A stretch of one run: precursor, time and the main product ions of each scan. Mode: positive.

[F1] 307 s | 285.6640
# Intense (25-100%)
242.1353; 274.1563; 260.1447; 224.1248; 272.1565; 233.1307; 251.1378; 283.1595
# Moderate (5-25%)
263.1493; 231.0804; 236.1324; 206.1137; 254.1404; 176.0776; 133.1028; 205.1112; 197.1073; 232.1200; 119.0907; 159.1145; 113.0592; 189.0440

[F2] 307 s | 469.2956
# Intense (25-100%)
447.2448; 465.2466; 355.2589; 429.2311; 457.7872; 437.2782; 446.2772; 410.2584; 446.7791; 419.2597; 356.2671; 133.1000; 411.2211; 389.2344; 438.2958
# Moderate (5-25%)
458.2915; 373.2914; 418.2533; 401.7566; 420.2610; 401.2458; 430.2323

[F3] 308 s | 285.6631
# Intense (25-100%)
224.1236; 233.1309; 242.1351; 215.1200; 245.1396; 254.1436; 251.1407
# Moderate (5-25%)
263.1494; 260.1446; 272.1546; 274.1552; 231.0722; 197.1039; 225.1208; 178.0991; 213.0816; 269.1109; 203.1101; 213.1573; 159.0818; 206.1070; 172.1136

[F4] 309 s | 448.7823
# Intense (25-100%)
447.2441; 373.2713; 437.2724; 419.2664; 429.2288; 355.2627; 401.7585; 437.7772; 438.2802; 438.7781; 428.2696; 401.2501; 392.2617; 411.2181; 353.2408; 435.2470; 410.7611; 391.2899; 430.2372; 437.1765
# Moderate (5-25%)
356.2653; 381.2093

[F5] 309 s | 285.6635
# Intense (25-100%)
233.1291; 224.1244; 215.1184; 242.1358; 251.1389; 254.1403; 245.1378
# Moderate (5-25%)
263.1487; 260.1445; 197.1047; 251.0951; 119.0882; 206.1153; 200.1112; 243.1404; 274.1631; 210.1218; 269.1954; 244.8290; 272.1581; 133.0977; 81.0719

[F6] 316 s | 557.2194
# Intense (25-100%)
557.2197
# Moderate (5-25%)
367.1354; 281.0968; 299.1168
# Faint (0-5%)
453.1721; 457.3296; 471.1866; 371.1060; 368.1391; 213.0735; 147.0757; 376.1689; 82.0696; 290.1914; 385.1163; 354.2349; 373.2800; 195.0625; 496.2054; 149.0952; 554.3167; 123.0158

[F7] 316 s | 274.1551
# Intense (25-100%)
224.1225; 233.1299; 215.1192; 242.1340; 263.1500; 260.1434; 274.1585
# Moderate (5-25%)
187.0845; 180.0795; 272.1555; 262.1280; 95.0840; 269.1053; 272.2990; 241.1838; 168.8947; 251.1282; 160.0805; 183.1169; 82.0742; 185.0734; 254.1455

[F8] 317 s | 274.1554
# Intense (25-100%)
224.1228; 215.1215; 233.1300; 263.1474; 272.1572; 250.1313; 260.1425; 242.1360; 214.1044; 196.0959; 261.1295
# Moderate (5-25%)
255.0749; 167.0449; 197.1085; 206.1145; 262.8811; 257.1646; 142.0611; 265.1467; 177.0898; 199.1428; 229.8150

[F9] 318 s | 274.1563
# Intense (25-100%)
260.1463; 224.1233; 215.1198; 206.1114; 263.1465; 233.1274; 272.1562; 255.1611; 196.1392; 191.0789; 217.1138; 220.1171; 257.0963; 126.0527; 181.0853; 175.0899; 218.2059; 251.1367; 262.1403; 117.0672; 211.1384; 249.0678

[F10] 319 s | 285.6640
# Intense (25-100%)
224.1234; 272.1558; 263.1508; 233.1312; 254.1450; 215.1194; 274.1551; 242.1335; 260.1449
# Moderate (5-25%)
251.1401; 206.1138; 245.1378; 85.0637; 197.1085; 283.1574; 239.1760; 273.1548; 205.1087; 263.0881; 234.1345; 184.0933; 225.1306

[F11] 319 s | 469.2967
# Intense (25-100%)
446.2798; 447.2417; 437.2743; 446.7802; 429.2319
# Moderate (5-25%)
437.7746; 355.2634; 465.2504; 448.2424; 448.7810; 457.7881; 411.2190; 373.2698; 438.2758; 458.2922; 430.2307; 431.2812; 337.2534; 419.2550; 449.2869
# Faint (0-5%)
356.2651; 419.7661

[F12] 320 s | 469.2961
# Intense (25-100%)
446.2815; 437.2715; 447.2361; 446.7798; 355.2632; 437.7726
# Moderate (5-25%)
429.2278; 428.2647; 448.2474; 431.2776; 438.2799; 411.2217; 457.7890; 465.2440; 419.7672; 445.2690; 437.5191; 195.1355; 410.7570; 149.1298; 410.2640; 466.2507

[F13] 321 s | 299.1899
# Intense (25-100%)
299.1896; 110.0715
# Moderate (5-25%)
156.0783; 147.0730; 143.0892; 259.1297; 202.1082; 254.1349; 144.0969
# Faint (0-5%)
161.0887; 173.1124; 275.1280; 257.1265; 137.1171; 142.9708; 265.1894; 281.1424; 118.0771; 148.0196; 205.0672; 124.0701; 158.0479

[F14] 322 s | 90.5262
# Intense (25-100%)
88.0235; 79.0172
# Moderate (5-25%)
87.9928; 87.0025

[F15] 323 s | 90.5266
# Intense (25-100%)
88.0242; 79.0182
# Moderate (5-25%)
87.0033
# Faint (0-5%)
78.9645; 82.0181

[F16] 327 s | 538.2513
# Intense (25-100%)
538.2499
# Moderate (5-25%)
502.2270; 520.2456; 503.2333; 522.2858
# Faint (0-5%)
504.2695; 522.2429; 521.2405; 535.3195; 475.2680; 148.0045; 524.2697; 452.4830; 321.2548; 132.9881; 486.2516; 417.2167; 272.0816; 351.2031; 353.2082; 520.3627; 487.2670

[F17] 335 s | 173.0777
# Intense (25-100%)
173.0789
# Moderate (5-25%)
155.9700; 130.9417; 155.0082; 153.9479; 139.9869; 147.9971; 131.9989; 150.0172; 100.0766; 119.0898
# Faint (0-5%)
157.1244

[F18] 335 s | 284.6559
# Intense (25-100%)
241.1276; 223.1195; 232.1277; 250.1339; 271.1453; 262.1392
# Moderate (5-25%)
188.0765; 93.0714; 233.1252; 196.1117; 253.1299; 192.0991; 221.1856; 175.1183; 259.1385; 253.0931; 136.1196; 223.8196; 225.1191; 227.1818; 123.1205; 136.0574

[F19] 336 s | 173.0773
# Intense (25-100%)
173.0769
# Moderate (5-25%)
150.0104; 149.0441; 162.0954; 131.9302; 110.0077; 133.0760; 154.0658; 167.9724; 140.0608; 149.9395; 131.9987

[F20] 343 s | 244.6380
# Intense (25-100%)
233.1297; 242.1343; 224.1243
# Moderate (5-25%)
81.0718; 170.0790; 203.0973; 158.9989; 190.0966; 145.0973; 189.0836; 170.1008; 167.0376; 198.0873; 227.1301; 235.1290
# Faint (0-5%)
133.0282; 174.0763; 199.1417; 217.0829; 233.0844; 217.1330; 95.0477

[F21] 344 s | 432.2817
# Intense (25-100%)
432.2802; 110.0711; 209.1012; 353.2090; 201.1333; 217.1540; 293.1691; 203.1408; 389.2537
# Moderate (5-25%)
251.1568; 301.2202; 394.0963; 395.2864; 359.2596; 395.2285; 207.1062; 264.1548; 403.7084; 414.3077; 417.2345; 163.1076; 215.1420

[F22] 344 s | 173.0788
# Intense (25-100%)
173.0772
# Moderate (5-25%)
150.0193; 132.0045; 156.0150; 155.0617; 100.9912; 127.0783; 130.0057; 154.9780; 149.9388

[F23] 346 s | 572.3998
# Intense (25-100%)
131.0688; 572.4061; 505.3355; 555.3701
# Moderate (5-25%)
132.0729; 247.1522; 103.0778; 431.2514; 556.3848; 320.1646; 358.2969; 354.8287; 503.2756; 556.3488; 492.0861; 353.1990; 171.1112; 300.2951; 108.0022; 297.2455; 423.2861; 539.5074

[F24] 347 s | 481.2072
# Intense (25-100%)
335.1887; 353.2001; 317.1777
# Moderate (5-25%)
336.1906; 354.2008; 318.1859; 142.9379; 376.2157; 479.2165; 377.2009; 337.1915; 431.3146; 246.1346
# Faint (0-5%)
183.0549; 339.1812; 371.1969; 323.2582; 327.1954; 464.2723; 239.0849; 304.1226; 429.3268

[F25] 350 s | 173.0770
# Intense (25-100%)
173.0770
# Moderate (5-25%)
112.0761; 131.9318; 112.0395; 149.9569

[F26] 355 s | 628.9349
# Intense (25-100%)
357.2761; 449.2570; 431.2405; 413.2344
# Moderate (5-25%)
358.2785; 450.2655; 395.2236; 608.4185; 129.1004; 432.2543; 563.4044; 572.4073; 539.2605; 451.2558; 198.1543; 411.1995; 375.2859; 121.1020; 184.0750; 275.1974; 412.7004; 626.3758

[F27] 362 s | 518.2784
# Intense (25-100%)
495.2621; 431.2433; 413.2296; 467.2661; 449.2597
# Moderate (5-25%)
450.2663; 465.2475; 447.2457; 496.2597; 395.2214; 432.2406; 432.2593; 477.2462; 414.2385; 396.2367; 497.2638; 429.2311; 433.3146; 237.1588; 199.0590; 129.1002; 433.2537

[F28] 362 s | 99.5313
# Intense (25-100%)
88.0235; 96.0094; 79.0197; 87.0069
# Moderate (5-25%)
90.9471; 81.9611; 79.0857

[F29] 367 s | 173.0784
# Intense (25-100%)
173.0772
# Moderate (5-25%)
106.0550; 151.9387; 149.9504; 139.0728; 150.0154; 150.9833; 148.9420; 162.9864; 131.9261; 155.9706

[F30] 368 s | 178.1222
# Intense (25-100%)
178.1199; 119.0462
# Moderate (5-25%)
143.0399; 136.0503; 167.0589; 159.9415; 161.1360; 154.0325; 89.0789

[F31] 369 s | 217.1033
# Intense (25-100%)
217.1035
# Moderate (5-25%)
205.0919; 133.0688; 185.0103; 116.9874; 132.9630; 81.9508; 193.1627; 173.0818; 189.0859; 151.1100; 158.1526; 132.8851; 173.0271; 143.0853
# Faint (0-5%)
174.9421; 204.0649; 74.9351; 133.9212; 170.9879

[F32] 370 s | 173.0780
# Intense (25-100%)
173.0766
# Moderate (5-25%)
150.0159; 97.0780; 145.1027; 149.9358; 169.9401; 131.9274; 132.1006

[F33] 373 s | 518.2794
# Intense (25-100%)
495.2613; 467.2645; 496.2682; 413.2349
# Moderate (5-25%)
395.2246; 431.2459; 449.2564; 450.2637; 468.2622; 414.2374; 432.2592; 435.1591; 397.2292; 495.1862
# Faint (0-5%)
355.2604; 357.2253; 396.2279; 415.2374; 515.3406; 397.1979; 321.2409; 237.1180

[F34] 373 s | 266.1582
# Intense (25-100%)
237.1412; 225.1306; 109.1000; 238.1476; 239.1546; 194.2016; 198.0996
# Moderate (5-25%)
200.1044; 117.0733; 220.1212; 184.0974; 93.0691; 207.1191; 233.1310; 234.1326; 110.9766; 213.0859; 230.0680; 233.0774; 248.1454; 158.1035; 193.0935

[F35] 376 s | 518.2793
# Intense (25-100%)
495.2645; 413.2366; 431.2450; 449.2568; 467.2676; 395.2238; 432.2554; 496.2639; 414.2432
# Moderate (5-25%)
465.2527; 447.2395; 500.2983; 515.3520; 299.1317; 516.2740; 128.0608; 135.1149; 477.2503; 213.0689; 95.0884; 237.1456; 513.2698

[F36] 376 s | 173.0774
# Intense (25-100%)
173.0777
# Moderate (5-25%)
131.9291; 149.0464; 151.9352; 131.0824; 130.0608; 130.9916; 133.9294; 83.0234

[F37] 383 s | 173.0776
# Intense (25-100%)
173.0784
# Moderate (5-25%)
149.9368; 130.0145; 131.9293; 150.8989; 129.0737; 131.0095; 147.0799; 130.1195; 155.9566

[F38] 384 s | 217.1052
# Intense (25-100%)
217.1020
# Moderate (5-25%)
144.0659; 207.0650; 199.1380; 177.0126; 182.0039; 128.9873; 154.9427; 194.9792; 155.9781; 160.0934; 178.0658; 160.0135; 174.1343; 194.0046; 84.0813; 196.1182; 175.9729; 195.0139; 175.0964
# Faint (0-5%)
193.0035; 133.9305

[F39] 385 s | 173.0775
# Intense (25-100%)
173.0795; 155.9744
# Moderate (5-25%)
132.9578; 90.9044; 126.9671; 151.9350; 149.9363; 100.9510; 149.0055; 142.9534; 82.0262; 131.9315; 130.9674; 156.1374; 102.9482; 132.0053; 139.0766; 167.0215; 150.9667; 168.9968
# Faint (0-5%)
149.9645

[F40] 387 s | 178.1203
# Intense (25-100%)
178.1201
# Moderate (5-25%)
91.0558; 104.0183; 127.0342; 144.0616; 131.0893; 98.9714; 149.1239; 93.0585; 161.0239; 105.0728; 120.0535; 119.0494; 97.9910

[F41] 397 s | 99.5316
# Intense (25-100%)
88.0048; 97.0089; 96.0075; 87.0025
# Moderate (5-25%)
98.0189; 97.0295

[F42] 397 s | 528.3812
# Intense (25-100%)
142.0258
# Moderate (5-25%)
528.3768; 367.3343
# Faint (0-5%)
142.0020; 161.1271

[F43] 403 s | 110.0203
# Intense (25-100%)
96.0086; 87.0034; 99.0119; 88.0070; 77.9997
# Moderate (5-25%)
98.0119; 79.0195; 94.0641; 90.0055

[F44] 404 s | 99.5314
# Intense (25-100%)
97.0115; 83.9962; 96.0102; 88.0039

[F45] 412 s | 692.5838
# Intense (25-100%)
282.2787; 300.2876
# Moderate (5-25%)
283.2809; 301.2927; 252.2714
# Faint (0-5%)
383.2746; 107.0868

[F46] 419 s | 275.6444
# Intense (25-100%)
196.9272; 187.9237; 184.0776; 228.9675; 267.1206; 190.0882; 206.0849; 236.8547; 161.1304; 269.9049; 235.9585; 159.9904; 166.0243; 137.0565; 146.9713; 209.0917; 224.1038; 245.1464; 272.1538; 85.1013; 128.9631; 170.9213

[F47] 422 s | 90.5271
# Intense (25-100%)
88.0244; 79.0188
# Moderate (5-25%)
87.0046; 89.0059; 79.0020; 79.0590

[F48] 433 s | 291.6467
# Intense (25-100%)
240.0986; 184.0715; 166.0575
# Moderate (5-25%)
162.9475; 241.1054; 251.1324; 124.9998; 79.0242; 183.0521; 237.0875; 136.9331; 217.8330; 253.8930; 275.2472; 131.0875; 175.0348; 181.0067; 279.1160; 141.0699; 216.9782; 280.0280; 125.1494

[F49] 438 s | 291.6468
# Intense (25-100%)
184.0723; 104.1067; 162.9443; 240.0977; 125.0007; 136.9308; 216.9747; 198.9662; 180.9583
# Moderate (5-25%)
283.1418; 118.9185; 181.0236; 107.0840; 154.9375; 140.9997; 247.0975; 241.1025; 82.0785; 197.0373; 167.0483; 188.9246; 131.0001

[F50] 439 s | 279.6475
# Intense (25-100%)
184.0727; 86.0987; 240.1025; 263.2307; 112.9913; 158.0432; 205.0825; 136.9294; 250.1273
# Moderate (5-25%)
109.0987; 124.1201; 134.0974; 259.1472; 264.0734; 175.0822; 262.1333; 88.0415; 101.0597; 192.9665; 232.9636; 239.2214; 263.1568

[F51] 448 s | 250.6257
# Intense (25-100%)
136.9310; 154.9388; 118.9209; 190.9610; 172.9489; 226.1303; 210.9648; 190.0332; 189.0641; 191.1423; 212.9789; 192.8647; 228.1166
# Moderate (5-25%)
96.0909; 221.1086; 209.0869; 247.1251; 191.1035; 125.0725; 228.9714; 198.9621; 132.9643

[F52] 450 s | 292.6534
# Intense (25-100%)
195.9460; 228.9753; 241.1002; 118.9219; 180.9570; 91.0566; 154.9430; 275.1241; 181.0247; 273.1678; 256.2403; 287.9715; 250.9726; 263.1102; 264.1187; 216.9376; 162.9312; 194.9361; 213.9550; 278.1684; 162.9499; 163.1439

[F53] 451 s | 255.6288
# Intense (25-100%)
172.9541; 154.9374; 192.9553; 118.9212; 136.9297; 210.9648; 176.9668; 246.9911; 195.0220; 213.9539; 95.0693; 214.0224; 95.0867; 239.1429; 239.2309; 192.8970; 190.9590; 188.9283; 210.9419; 247.1199; 126.9656; 137.0958

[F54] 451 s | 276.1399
# Intense (25-100%)
271.9807; 244.9489; 213.9527; 188.9231; 239.2391; 269.9799; 215.9529; 195.9459; 226.9381; 170.9118; 240.2374
# Moderate (5-25%)
230.9313; 273.9764; 231.9669; 217.9525; 168.9209; 83.0834; 198.9534; 136.9309; 137.1322; 154.9401; 232.9491

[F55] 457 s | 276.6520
# Intense (25-100%)
151.1549; 123.1159; 117.9969; 244.1316; 83.0898; 107.0473; 184.0532; 95.0856; 161.0947; 171.9172; 184.0766; 213.9541; 239.2435; 224.0962; 134.0459; 266.1705; 99.9878; 144.0882; 157.1015; 219.1754; 244.0341; 200.8698

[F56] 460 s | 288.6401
# Intense (25-100%)
240.0979; 124.9974; 241.1006
# Moderate (5-25%)
256.0016; 184.0748; 83.0867; 271.2166; 237.9925; 113.0574; 214.9369; 139.0037; 181.0230; 196.9280; 185.0061; 217.0338; 167.9388; 152.9996; 247.2389; 86.0937; 236.9310; 266.1331; 81.0714

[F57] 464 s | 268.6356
# Intense (25-100%)
170.9138; 226.9399; 188.9219; 95.0877; 173.9207; 85.1009; 225.9472; 244.9515; 211.9611; 213.9469; 104.1125; 259.1217; 265.2585; 109.1005; 142.0389; 192.9512; 248.2528; 136.9313; 212.1499; 220.0818; 248.1493; 142.9772

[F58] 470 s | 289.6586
# Intense (25-100%)
240.1002; 256.0015; 184.0713; 265.2562; 104.1089; 241.1006; 288.1531; 237.9884; 281.1560; 170.9135; 214.9373; 288.1077; 226.9454; 270.9724; 188.9256; 181.0493; 184.0391; 244.9511; 274.0090; 261.0536; 213.9434; 228.9784

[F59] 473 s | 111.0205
# Intense (25-100%)
87.0048; 96.0113; 97.0105
# Moderate (5-25%)
78.0002; 99.0148; 106.0129; 88.0030; 107.0132; 100.0157; 97.0280; 78.9988; 105.0133
# Faint (0-5%)
88.0225; 99.9484; 108.0218; 111.0222

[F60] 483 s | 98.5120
# Intense (25-100%)
97.0104; 88.0043; 96.0079

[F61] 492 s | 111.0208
# Intense (25-100%)
87.0045; 96.0089; 97.0107; 88.0051; 99.0129; 78.9998
# Moderate (5-25%)
100.0145; 83.9976; 77.9994; 98.9967; 111.0192; 91.0105; 89.0027; 107.0142; 87.0272; 79.0200

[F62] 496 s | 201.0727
# Intense (25-100%)
201.0717
# Moderate (5-25%)
168.1143; 177.9809; 87.0349; 133.9838; 182.0814; 86.0245; 128.9402; 156.9823; 176.9635; 178.9566; 113.0593; 176.0240; 159.9711; 140.9844
# Faint (0-5%)
183.0371

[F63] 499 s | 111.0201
# Intense (25-100%)
87.0045; 96.0099; 97.0103; 88.0045
# Moderate (5-25%)
100.0106; 99.0129; 88.0232; 106.0173; 77.9981; 97.0274; 109.0205; 79.0212; 83.0018; 106.0331; 93.0021; 108.0210; 102.9543; 78.9991; 111.0214

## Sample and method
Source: Mus musculus
MS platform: maXis
Study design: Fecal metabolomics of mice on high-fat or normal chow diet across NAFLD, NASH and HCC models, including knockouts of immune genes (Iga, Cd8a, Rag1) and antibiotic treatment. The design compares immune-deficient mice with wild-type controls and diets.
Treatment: high-fat diet
Health: NASH, obesity
Method: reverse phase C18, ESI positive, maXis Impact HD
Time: 6 months
Genotype: wild type
Strain: C57Bl/6
Extract: ethanol-water (9:1)
Antibiotics: none
Material: feces
Study: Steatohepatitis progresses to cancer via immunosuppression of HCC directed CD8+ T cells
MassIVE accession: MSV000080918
